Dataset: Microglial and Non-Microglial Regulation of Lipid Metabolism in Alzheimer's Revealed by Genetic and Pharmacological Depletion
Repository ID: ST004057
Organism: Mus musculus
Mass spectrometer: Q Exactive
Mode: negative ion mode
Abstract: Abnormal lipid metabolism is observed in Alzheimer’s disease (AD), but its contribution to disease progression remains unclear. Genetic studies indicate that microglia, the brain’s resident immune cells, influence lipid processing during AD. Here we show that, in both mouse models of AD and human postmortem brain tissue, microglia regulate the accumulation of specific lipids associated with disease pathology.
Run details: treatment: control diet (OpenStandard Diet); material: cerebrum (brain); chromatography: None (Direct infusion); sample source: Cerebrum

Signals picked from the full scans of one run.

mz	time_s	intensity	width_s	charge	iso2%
711.902	108	2.1e5	4	-	-
844.892	108	2.1e5	3	-	-
718.441	108	2.0e5	2	-	-
940.925	108	2.0e5	2	-	-
733.934	108	2.0e5	2	-	-
592.452	108	1.9e5	2	-	-
840.933	108	1.9e5	4	-	-
906.924	108	1.9e5	4	-	-
936.937	108	1.9e5	4	-	-
880.942	108	1.9e5	3	-	-
983.918	108	1.8e5	2	-	-
668.444	108	1.8e5	3	-	-
928.891	108	1.8e5	3	-	-
775.438	108	1.8e5	3	-	-
875.431	108	1.8e5	3	-	-
975.421	108	1.8e5	4	-	-
635.449	108	1.8e5	2	-	-
925.424	108	1.8e5	4	-	-
851.430	108	1.7e5	2	-	-
754.939	108	1.7e5	4	-	-
788.942	108	1.7e5	3	-	-
888.935	108	1.7e5	2	-	-
910.892	108	1.7e5	2	-	-
862.609	108	1.7e5	2	-	-
794.896	108	1.6e5	3	-	-
927.891	108	1.6e5	3	-	-
777.902	108	1.6e5	3	-	-
745.904	108	1.5e5	4	-	-
651.628	108	1.5e5	4	-	-
701.440	108	1.5e5	3	-	-
827.899	108	1.5e5	2	-	-
910.430	108	1.5e5	3	2	-
916.920	108	1.5e5	4	1	-
731.524	108	1.4e5	2	-	-
788.973	108	1.4e5	4	-	-
775.548	108	1.4e5	3	-	-
866.923	108	1.4e5	3	-	-
683.937	108	1.4e5	2	-	-
806.931	108	1.3e5	4	-	-
725.441	108	1.3e5	4	-	-
853.950	108	1.3e5	3	-	-
906.635	108	1.3e5	2	-	-
753.955	108	1.3e5	3	-	-
838.938	108	1.3e5	3	-	-
870.945	108	1.2e5	4	-	-
834.429	108	1.1e5	3	-	-
958.423	108	1.1e5	4	-	-
886.843	109	7.7e5	4	1	-
690.943	109	6.5e5	4	-	-
680.955	109	4.3e5	4	-	-
780.949	109	3.1e5	4	-	-
823.452	109	3.1e5	2	-	-
786.849	109	3.0e5	4	-	-
852.841	109	2.5e5	4	-	-
678.906	109	2.3e5	4	-	-
628.909	109	2.1e5	4	-	-
695.907	109	1.6e5	4	-	-
720.938	109	1.5e5	3	-	-
611.094	109	2.2e6	2	1	29
578.273	109	5.0e5	3	1	34
624.952	109	4.7e5	4	-	-
621.123	109	2.8e5	3	-	-
794.545	109	2.5e5	4	1	20
973.782	109	2.4e5	4	1	39
617.401	109	2.4e5	4	-	-
820.851	109	2.2e5	4	-	-
608.284	109	1.9e5	3	-	-
709.369	109	1.9e5	4	-	-
585.362	109	1.7e5	3	1	-
669.456	109	1.6e5	3	-	-
766.537	109	1.6e5	4	1	71
630.958	109	1.4e5	4	-	-
972.832	109	1.2e5	4	-	-
774.542	109	1.1e5	4	-	-
938.831	109	1.0e5	4	-	-
655.440	109	8.2e4	3	-	-
581.965	109	8.1e4	3	-	-
593.234	109	7.2e4	3	-	-
706.938	109	6.9e4	4	-	-
752.847	109	6.7e4	4	-	-
904.948	109	4.9e4	5	-	-
836.943	109	4.4e4	4	-	-
572.307	110	7.0e5	4	1	-
708.435	110	5.1e5	3	1	16
565.437	110	3.7e5	3	1	-
686.474	110	3.7e5	4	1	-
726.370	110	2.6e5	4	1	-
645.910	110	1.8e5	4	-	-
574.956	110	1.7e5	4	-	-
595.914	110	1.5e5	3	-	-
573.328	110	1.2e5	3	-	-
628.369	110	1.2e5	3	-	-
591.401	110	1.1e5	2	-	-
601.321	110	1.1e5	4	-	-
756.380	110	1.1e5	4	-	-
615.375	110	9.5e4	3	-	-
941.802	110	9.5e4	4	-	-
659.548	110	8.8e4	3	-	-
566.951	110	7.4e4	4	-	-
918.832	110	7.1e4	4	-	-
694.910	110	7.1e4	3	-	-
722.949	110	6.6e4	3	-	-
551.188	110	6.5e4	3	-	-
617.355	110	6.1e4	5	-	-
594.916	110	5.7e4	3	-	-
604.949	110	5.7e4	3	-	-
587.305	110	5.6e4	3	-	-
720.517	110	5.4e4	4	3	-
770.950	110	5.0e4	4	-	-
794.948	110	4.9e4	4	-	-
993.924	110	4.4e4	5	-	-
672.953	110	4.2e4	3	-	-
720.954	110	3.4e4	3	-	-
834.526	110	3.3e6	3	1	14
678.433	110	3.2e6	3	1	9
885.547	110	1.2e6	3	1	17
788.542	110	7.7e5	3	1	29
693.468	110	6.3e5	3	1	7
857.515	110	3.3e5	3	1	-
888.621	110	3.0e5	3	1	19
883.531	110	2.6e5	3	1	-
810.526	110	2.3e5	4	1	-
571.349	110	2.2e5	4	1	-
838.557	110	2.1e5	4	1	-
744.480	110	1.5e5	3	-	-
602.316	110	1.3e5	3	-	-
658.937	110	1.3e5	3	-	-
848.542	110	1.3e5	4	1	-
599.378	110	1.2e5	3	-	-
747.515	110	1.1e5	3	1	-
613.393	110	1.1e5	3	-	-
832.511	110	1.1e5	3	1	-
824.542	110	1.1e5	4	1	-
673.479	110	9.6e4	3	-	-
622.956	110	9.1e4	3	3	-
882.525	110	8.3e4	2	-	-
554.951	110	8.0e4	3	-	-
762.505	110	7.6e4	4	-	-
694.954	110	7.4e4	5	-	-
569.404	110	7.1e4	3	-	-
878.495	110	7.0e4	2	-	-
701.510	110	6.8e4	2	-	-
697.487	110	6.3e4	2	-	-
739.379	110	6.2e4	2	-	-
620.944	110	6.1e4	3	-	-
572.959	110	6.0e4	2	-	-
556.965	110	5.8e4	2	-	-
878.601	110	5.2e4	3	-	-
804.515	110	4.7e4	3	-	-
762.399	110	3.8e4	4	-	-
786.526	111	3.2e5	3	1	-
760.511	111	1.2e5	2	-	-
746.511	111	9.2e4	4	-	-
750.542	111	7.7e4	4	-	-
881.515	111	7.1e4	3	-	-
820.511	111	6.7e4	3	-	-
834.931	121	3.2e4	9	-	-
576.971	121	2.5e4	3	-	-
727.905	121	2.5e4	7	-	-
958.422	122	2.5e4	14	-	-
791.937	124	9.3e4	9	-	-
917.925	124	3.7e4	5	-	-
567.534	124	2.8e4	13	-	-
820.930	124	2.8e4	5	-	-
934.423	124	2.3e4	10	-	-
569.243	124	2.3e4	20	-	-
792.437	124	4.0e4	8	-	-
725.440	124	2.5e4	9	-	-
775.437	128	2.9e4	12	-	-
577.261	135	2.4e4	18	-	-
822.577	139	2.4e4	7	-	-
791.936	139	6.5e4	4	-	-
791.937	144	5.1e4	4	-	-
693.443	149	8.8e4	14	-	-
891.923	149	7.5e4	15	-	-
926.425	149	5.9e4	5	-	-
684.943	149	4.7e4	8	-	-
743.439	150	9.0e4	5	-	-
567.949	150	7.6e4	5	-	-
826.432	150	6.9e4	14	-	-
843.432	150	6.5e4	8	-	-
909.424	150	5.8e4	5	1	-
660.953	150	5.5e4	35	-	-
791.936	150	5.4e4	13	-	-
626.444	150	5.1e4	5	-	-
800.931	150	4.1e4	6	-	-
974.916	150	3.9e4	9	-	-
710.372	150	3.8e4	9	-	-
810.436	150	3.7e4	5	-	-
817.933	150	3.4e4	5	-	-
637.539	150	2.9e4	8	-	-
820.511	150	2.7e4	5	-	-
744.553	150	2.6e4	8	-	-
796.541	150	2.5e4	5	-	-
773.530	150	2.5e4	21	-	-
911.889	150	2.5e4	5	-	-
844.641	150	2.3e4	9	-	-
973.782	150	1.4e5	5	1	-
975.919	150	1.2e5	9	-	-
791.540	150	7.5e4	5	1	-
